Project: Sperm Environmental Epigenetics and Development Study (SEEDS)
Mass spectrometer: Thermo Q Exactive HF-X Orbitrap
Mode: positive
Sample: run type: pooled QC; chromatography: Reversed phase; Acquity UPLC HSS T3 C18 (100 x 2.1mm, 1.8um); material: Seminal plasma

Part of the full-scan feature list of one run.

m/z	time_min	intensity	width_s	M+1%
212.0917	3.49	2.1e6	6	-
187.1078	3.49	1.0e6	9	-
185.0421	3.49	9.4e5	12	-
240.1018	3.53	2.5e7	4	-
155.0816	3.53	3.0e6	7	-
115.0391	3.53	1.4e6	12	-
187.0081	3.53	1.4e6	166	-
173.0785	3.53	8.6e5	23	-
129.0546	3.53	8.5e5	16	-
564.9121	3.55	5.8e6	4	-
565.5807	3.55	2.0e6	6	-
423.7193	3.55	1.5e6	4	-
432.7214	3.58	2.3e7	6	-
862.9325	3.58	1.2e7	4	81
187.1441	3.58	5.9e6	4	-
441.7069	3.58	4.7e6	6	-
445.2123	3.58	3.1e6	4	-
215.1390	3.58	2.1e6	16	-
245.0954	3.58	9.3e5	10	-
504.2462	3.60	1.5e7	6	73
351.6980	3.60	1.3e7	4	-
441.4561	3.60	4.6e6	6	52
582.9510	3.60	3.5e6	6	122
445.4488	3.60	3.4e6	6	-
445.6997	3.60	2.8e6	6	-
588.2724	3.60	1.5e6	6	84
874.4246	3.60	1.3e6	6	-
149.0122	3.63	1.2e7	18	-
377.1796	3.63	6.1e6	6	26
502.5709	3.63	4.7e6	6	-
503.2396	3.63	1.3e6	4	-
159.0132	3.65	5.3e6	90	-
122.0965	3.65	2.0e6	13	-
149.0027	3.65	1.7e6	314	-
105.0700	3.65	1.4e6	6	-
195.0628	3.65	1.3e6	4	-
100.0757	3.68	2.5e7	5	-
164.9845	3.68	2.4e7	33	-
116.9859	3.68	2.4e7	20	-
122.0577	3.68	1.4e7	5	-
134.9965	3.68	1.4e7	33	-
569.5840	3.68	5.1e6	6	90
427.4396	3.68	2.8e6	6	-
127.0503	3.70	1.3e6	6	-
482.9674	3.73	2.2e7	6	43
483.2182	3.73	2.1e7	6	-
643.9552	3.73	7.2e6	6	60
486.4724	3.73	6.2e6	6	-
486.7221	3.73	6.1e6	7	-
169.0971	3.73	3.7e6	4	-
483.7194	3.73	3.6e6	7	-
155.0315	3.73	3.3e6	6	-
432.7166	3.73	2.1e6	7	-
137.0458	3.73	1.4e6	7	-
115.0390	3.73	9.6e5	13	-
432.9674	3.73	8.9e5	6	-
133.0496	3.73	8.5e5	4	-
173.0808	3.75	2.2e7	7	9
655.9745	3.75	1.4e7	6	89
492.9842	3.75	1.2e7	4	-
254.1361	3.75	1.1e7	6	10
394.1878	3.75	8.7e6	4	-
393.9873	3.75	8.2e6	6	-
144.1020	3.75	8.0e6	6	-
233.1518	3.75	7.9e6	12	-
461.5625	3.75	7.2e6	6	-
394.3883	3.75	5.5e6	4	-
584.5973	3.75	4.8e6	6	87
394.5890	3.75	2.6e6	4	-
187.1441	3.75	1.8e6	7	-
71.0493	3.75	1.7e6	4	-
195.0629	3.75	1.6e6	10	-
438.9502	3.75	1.6e6	6	-
100.1121	3.75	1.5e6	11	-
501.7194	3.75	1.0e6	6	-
316.4977	3.75	9.7e5	12	-
501.9702	3.75	9.3e5	6	-
136.0758	3.77	1.4e7	4	-
85.0284	3.77	1.1e7	6	13
182.0813	3.77	1.0e7	6	-
123.0441	3.77	8.4e6	6	-
165.0547	3.77	6.0e6	4	-
422.1983	3.77	4.9e6	6	-
333.1056	3.77	4.5e6	7	-
91.0543	3.77	4.1e6	6	-
328.1388	3.77	3.1e6	7	14
95.0492	3.77	2.8e6	6	-
310.1284	3.77	2.1e6	7	-
137.0598	3.77	9.0e5	9	-
486.7222	3.82	2.3e7	6	-
486.4715	3.82	2.2e7	4	-
205.0891	3.82	1.3e7	6	8
250.0761	3.82	8.3e6	6	23
648.6276	3.82	7.2e6	7	-
263.0920	3.82	5.4e6	6	-
311.0469	3.82	4.2e6	6	-
111.0109	3.82	3.8e6	6	-
149.0266	3.82	3.8e6	6	-
159.0473	3.82	3.7e6	6	-
281.0137	3.82	3.3e6	6	-
648.9618	3.82	3.3e6	6	-
125.0266	3.82	2.7e6	6	-
133.0320	3.82	2.3e6	7	-
192.0730	3.82	2.3e6	6	-
265.0413	3.82	1.8e6	6	-
163.0422	3.82	1.5e6	6	-
280.0059	3.82	1.2e6	6	-
173.0629	3.82	1.0e6	6	-
470.4747	3.84	1.2e7	6	53
470.7254	3.84	1.2e7	4	-
626.9640	3.84	3.1e6	6	97
471.5664	3.84	2.2e6	6	-
223.1077	3.89	2.1e7	4	-
426.4564	3.89	2.8e6	6	-
400.1965	3.92	5.1e6	6	-
300.3991	3.92	3.4e6	6	-
300.6500	3.92	2.0e6	6	-
129.1022	3.92	1.9e6	9	-
141.0523	3.92	1.7e6	6	-
298.1284	3.92	1.6e6	6	-
115.0389	3.92	8.2e5	6	-
124.0394	3.92	8.1e5	42	-
201.1234	3.94	8.1e6	4	-
532.9256	3.94	6.6e6	6	84
155.0679	3.94	2.4e6	6	-
229.1183	3.94	2.4e6	4	-
113.1074	3.94	1.4e6	7	-
183.0629	3.94	1.1e6	9	-
116.9860	3.99	2.7e7	9	-
118.1227	3.99	1.8e7	132	-
355.5157	3.99	1.1e7	6	-
140.0683	3.99	4.6e6	16	-
448.9535	3.99	4.0e6	7	-
171.0628	3.99	3.4e6	4	-
161.0122	3.99	2.2e6	8	-
83.0216	3.99	2.1e6	9	-
90.9767	3.99	9.7e5	32	-
154.0839	3.99	9.6e5	44	-
320.2066	4.04	1.7e6	8	-
413.2233	4.07	1.4e7	5	-
447.2316	4.07	1.1e7	8	-
318.1910	4.07	2.1e6	8	-
439.2370	4.09	6.8e6	5	-
438.9863	4.09	5.7e6	5	-
741.8634	4.09	4.6e6	5	81
201.1233	4.09	2.3e6	5	-
634.7970	4.09	1.9e6	5	-
213.0982	4.09	1.4e6	12	-
149.0123	4.12	1.8e7	29	-
136.0755	4.12	2.0e6	6	-
166.0863	4.14	4.8e6	34	-
139.0731	4.14	4.4e6	34	-
120.9809	4.14	3.6e6	27	-
235.0801	4.14	3.4e6	15	-
162.9914	4.14	2.7e6	352	-
161.0121	4.14	2.1e6	7	-
332.4137	4.14	2.0e6	7	-
442.8827	4.14	1.9e6	7	59
132.9583	4.17	1.4e7	12	-
136.0758	4.17	1.2e7	6	-
301.1157	4.17	7.9e6	6	-
116.0707	4.17	5.9e6	7	-
91.0543	4.17	2.2e6	7	-
133.0347	4.17	1.8e6	29	-
332.6646	4.17	1.2e6	6	-
280.1306	4.17	1.0e6	9	-
621.9141	4.19	6.6e6	4	-
627.3163	4.19	6.1e6	4	-
627.5168	4.19	5.7e6	6	-
622.1148	4.19	4.5e6	6	-
627.1159	4.19	4.1e6	4	-
622.3153	4.19	3.5e6	4	-
621.7136	4.19	3.2e6	4	-
518.4298	4.19	3.1e6	6	49
522.9315	4.19	3.0e6	4	51
627.7174	4.19	3.0e6	4	-
518.5970	4.19	2.9e6	4	-
522.7645	4.19	2.1e6	4	142
627.9181	4.19	1.5e6	4	-
290.1660	4.19	1.4e6	6	-
444.5115	4.19	1.2e6	13	-
777.1413	4.19	1.1e6	6	-
407.9561	4.21	2.4e7	5	-
408.2068	4.21	2.0e7	5	-
543.9406	4.21	1.2e7	5	-
249.0765	4.21	5.5e6	6	-
102.9703	4.24	6.3e6	29	-
269.2222	4.24	4.0e6	5	28
157.0834	4.24	1.9e6	5	-
537.4379	4.24	1.2e6	5	-
399.2205	4.26	1.7e7	5	-
531.2902	4.26	1.2e7	6	-
378.7035	4.26	1.9e6	7	-
175.9885	4.26	1.1e6	170	-
520.9935	4.29	1.1e7	4	-
694.6566	4.29	6.1e6	4	-
521.2466	4.29	5.8e6	11	-
203.0538	4.29	1.6e6	5	-
694.3222	4.31	1.0e7	4	-
499.2351	4.31	5.9e6	4	-
